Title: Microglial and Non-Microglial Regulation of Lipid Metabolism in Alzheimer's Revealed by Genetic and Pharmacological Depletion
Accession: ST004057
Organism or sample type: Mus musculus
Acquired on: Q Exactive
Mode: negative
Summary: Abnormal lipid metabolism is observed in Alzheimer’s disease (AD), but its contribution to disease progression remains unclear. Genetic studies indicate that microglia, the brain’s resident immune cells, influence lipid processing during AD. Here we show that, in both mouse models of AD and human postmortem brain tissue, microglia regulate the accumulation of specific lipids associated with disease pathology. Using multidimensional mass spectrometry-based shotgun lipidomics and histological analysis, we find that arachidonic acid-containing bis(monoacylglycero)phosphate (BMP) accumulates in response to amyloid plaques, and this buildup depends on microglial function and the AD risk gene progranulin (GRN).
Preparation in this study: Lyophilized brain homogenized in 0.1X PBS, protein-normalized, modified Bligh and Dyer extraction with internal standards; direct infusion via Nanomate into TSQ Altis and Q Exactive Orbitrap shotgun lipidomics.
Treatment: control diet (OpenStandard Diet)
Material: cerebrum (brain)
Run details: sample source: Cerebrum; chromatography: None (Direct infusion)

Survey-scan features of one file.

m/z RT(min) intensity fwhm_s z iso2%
875.926 3.48 1.8e5 2 - -
708.435 3.48 1.7e5 2 1 -
774.542 3.48 1.7e5 3 1 26
756.380 3.48 1.7e5 2 1 -
771.392 3.48 1.6e5 3 1 -
708.435 3.52 1.8e5 7 - -
756.380 3.52 1.7e5 4 - -
790.536 3.58 1.9e5 7 - -
886.842 3.60 1.8e6 5 1 -
786.849 3.60 6.5e5 5 - -
920.844 3.60 5.3e5 5 1 -
591.401 3.60 5.2e5 5 1 -
918.832 3.60 4.9e5 5 1 -
592.947 3.60 4.7e5 7 - -
987.839 3.60 4.4e5 5 1 -
953.837 3.60 4.1e5 5 1 -
642.944 3.60 4.1e5 7 - -
820.851 3.60 3.7e5 5 1 -
857.466 3.60 3.4e5 5 - -
629.373 3.60 3.3e5 5 - -
742.938 3.60 3.2e5 5 - -
659.945 3.60 3.0e5 7 1 -
892.928 3.60 2.9e5 5 - -
982.841 3.60 2.7e5 5 - -
792.934 3.60 2.6e5 5 - -
992.922 3.60 2.6e5 5 - -
725.936 3.60 2.5e5 7 - -
603.321 3.60 2.5e5 5 - -
775.933 3.60 2.4e5 5 - -
926.931 3.60 2.3e5 5 1 -
826.938 3.60 2.3e5 5 1 -
827.456 3.60 2.3e5 5 - -
709.941 3.60 2.1e5 5 - -
673.393 3.60 2.0e5 5 1 -
825.930 3.60 2.0e5 5 - -
958.919 3.60 2.0e5 5 - -
574.313 3.60 1.9e5 5 1 -
875.927 3.60 1.9e5 4 - -
842.930 3.60 1.9e5 5 - -
887.476 3.60 1.8e5 5 1 17
916.850 3.60 1.7e5 5 1 -
701.510 3.60 1.7e5 5 1 -
771.393 3.60 1.7e5 5 1 -
858.925 3.60 1.7e5 5 - -
834.526 3.65 8.1e6 3 1 -
678.432 3.65 6.8e6 3 1 9
572.307 3.65 3.3e6 3 1 -
885.547 3.65 2.7e6 3 1 17
952.833 3.65 1.9e6 3 - -
986.835 3.65 1.9e6 3 - -
788.542 3.65 1.8e6 3 - -
628.369 3.65 9.8e5 3 - -
778.512 3.65 9.2e5 3 1 -
602.317 3.65 7.4e5 3 - -
852.840 3.65 7.0e5 3 - -
693.468 3.65 6.6e5 3 1 9
888.620 3.65 6.5e5 3 1 -
786.526 3.65 6.3e5 3 1 -
810.526 3.65 6.1e5 3 1 13
857.515 3.65 5.8e5 3 1 14
838.557 3.65 5.8e5 3 1 14
883.531 3.65 5.3e5 3 1 -
619.414 3.65 5.1e5 3 - -
658.380 3.65 4.5e5 3 1 -
760.510 3.65 2.3e5 3 1 41
837.535 3.65 2.2e5 3 1 -
747.515 3.65 2.2e5 3 - -
576.952 3.65 2.2e5 3 - -
832.511 3.65 2.1e5 3 1 -
766.536 3.65 2.1e5 3 1 -
673.479 3.65 2.0e5 3 1 -
848.541 3.65 1.9e5 3 1 20
824.542 3.65 1.7e5 3 1 -
858.468 3.65 1.7e5 3 1 -
609.948 3.65 3.4e5 3 - -
952.834 3.74 1.9e6 5 - -
726.369 3.74 3.8e5 3 1 8
918.832 3.74 3.7e5 5 - -
820.851 3.74 2.9e5 5 - -
708.435 3.74 1.8e5 4 - -
756.380 3.74 1.8e5 3 1 -
875.927 3.74 1.7e5 8 - -
926.931 3.74 1.7e5 5 - -
986.835 3.75 1.9e6 5 1 -
886.842 3.75 1.4e6 5 1 2
852.840 3.75 6.7e5 5 1 -
786.849 3.75 5.1e5 5 1 -
920.844 3.75 4.3e5 5 1 -
592.947 3.75 3.8e5 5 - -
559.951 3.75 3.8e5 5 - -
642.944 3.75 3.6e5 5 1 -
609.948 3.75 3.3e5 5 - -
692.940 3.75 2.8e5 5 - -
659.945 3.75 2.7e5 5 - -
892.928 3.75 2.2e5 5 - -
982.840 3.75 2.2e5 5 - -
675.940 3.75 2.1e5 5 - -
725.936 3.75 2.0e5 5 1 -
576.952 3.75 1.9e5 5 - -
792.934 3.75 1.9e5 5 - -
826.938 3.75 1.9e5 5 - -
775.933 3.75 1.9e5 5 - -
825.930 3.75 1.8e5 4 - -
625.942 3.75 1.8e5 5 - -
709.941 3.75 1.6e5 5 - -
572.307 3.82 3.9e6 2 1 6
788.542 3.82 2.3e6 2 1 12
836.533 3.82 1.8e6 2 1 2
628.370 3.82 1.1e6 2 1 8
602.318 3.82 9.6e5 2 1 6
686.474 3.82 8.3e5 2 1 -
888.621 3.82 7.9e5 2 1 20
838.557 3.82 7.0e5 3 1 -
619.414 3.82 6.7e5 3 2 -
591.401 3.82 6.5e5 2 1 7
658.381 3.82 5.1e5 2 1 -
748.476 3.82 4.9e5 2 - -
857.466 3.82 4.1e5 2 1 -
953.837 3.82 4.0e5 3 - -
742.938 3.82 3.3e5 3 - -
827.456 3.82 3.1e5 2 1 11
744.480 3.82 3.0e5 3 1 -
673.480 3.82 3.0e5 2 1 -
747.516 3.82 2.9e5 3 1 -
701.511 3.82 2.5e5 2 1 -
992.922 3.82 2.5e5 3 - -
766.538 3.82 2.4e5 2 1 -
882.527 3.82 2.3e5 4 - -
887.476 3.82 2.2e5 2 1 -
673.393 3.82 2.1e5 3 1 -
771.393 3.82 2.1e5 2 1 -
737.492 3.82 2.0e5 3 - -
738.500 3.82 1.9e5 3 2 -
741.383 3.82 1.9e5 2 1 -
626.949 3.82 1.8e5 3 - -
774.543 3.82 1.7e5 2 - -
736.484 3.82 1.7e5 3 - -
761.492 3.82 1.6e5 4 2 -
834.528 3.88 4.7e6 3 1 18
678.434 3.88 4.1e6 3 1 9
885.547 3.88 1.6e6 3 1 16
572.307 3.88 1.6e6 3 1 6
952.834 3.88 1.2e6 3 1 -
986.836 3.88 1.1e6 3 1 2
788.542 3.88 1.1e6 3 1 9
886.843 3.88 8.2e5 3 1 -
778.513 3.88 5.2e5 3 1 -
628.370 3.88 4.6e5 3 1 7
852.841 3.88 4.2e5 3 1 -
693.469 3.88 4.0e5 3 1 8
786.528 3.88 3.8e5 3 1 -
602.318 3.88 3.8e5 3 1 -
810.527 3.88 3.6e5 3 1 13
888.621 3.88 3.5e5 3 1 -
857.516 3.88 3.5e5 3 1 13
686.474 3.88 3.5e5 3 1 -
838.557 3.88 3.3e5 3 1 13
883.532 3.88 3.1e5 3 1 -
786.850 3.88 3.1e5 3 1 -
619.415 3.88 2.7e5 3 2 -
592.948 3.88 2.6e5 3 - -
559.952 3.88 2.5e5 3 - -
920.845 3.88 2.5e5 3 1 -
591.402 3.88 2.5e5 3 1 -
918.833 3.88 2.3e5 3 - -
642.944 3.88 2.3e5 3 - -
726.371 3.88 2.2e5 3 1 10
609.949 3.88 2.1e5 3 - -
748.476 3.88 2.1e5 3 1 -
658.381 3.88 2.1e5 3 1 -
692.941 3.88 1.9e5 5 - -
820.852 3.88 1.7e5 3 1 -
659.946 3.88 1.7e5 3 - -
888.621 3.92 2.1e5 2 1 -
559.951 3.92 1.9e5 2 - -
642.944 3.92 1.8e5 2 - -
726.370 3.96 4.5e5 2 1 -
559.951 3.96 4.1e5 2 - -
609.948 3.96 3.8e5 2 - -
619.916 3.96 3.6e5 2 2 -
987.839 3.96 3.4e5 2 - -
692.941 3.96 3.1e5 2 - -
820.852 3.96 2.8e5 2 - -
747.515 3.96 2.7e5 2 - -
742.938 3.96 2.6e5 2 - -
892.928 3.96 2.6e5 2 - -
887.846 3.96 2.4e5 2 - -
687.478 3.96 2.4e5 2 - -
659.945 3.96 2.3e5 2 - -
725.937 3.96 2.1e5 2 1 -
792.935 3.96 2.1e5 2 - -
825.931 3.96 2.1e5 2 - -
708.435 3.96 2.1e5 2 - -
790.538 3.96 2.0e5 2 - -
756.380 3.96 1.9e5 2 - -
709.941 3.96 1.9e5 2 - -
775.933 3.96 1.9e5 2 - -
673.393 3.96 1.9e5 2 - -
842.930 3.96 1.8e5 2 - -
625.942 3.96 1.7e5 2 - -
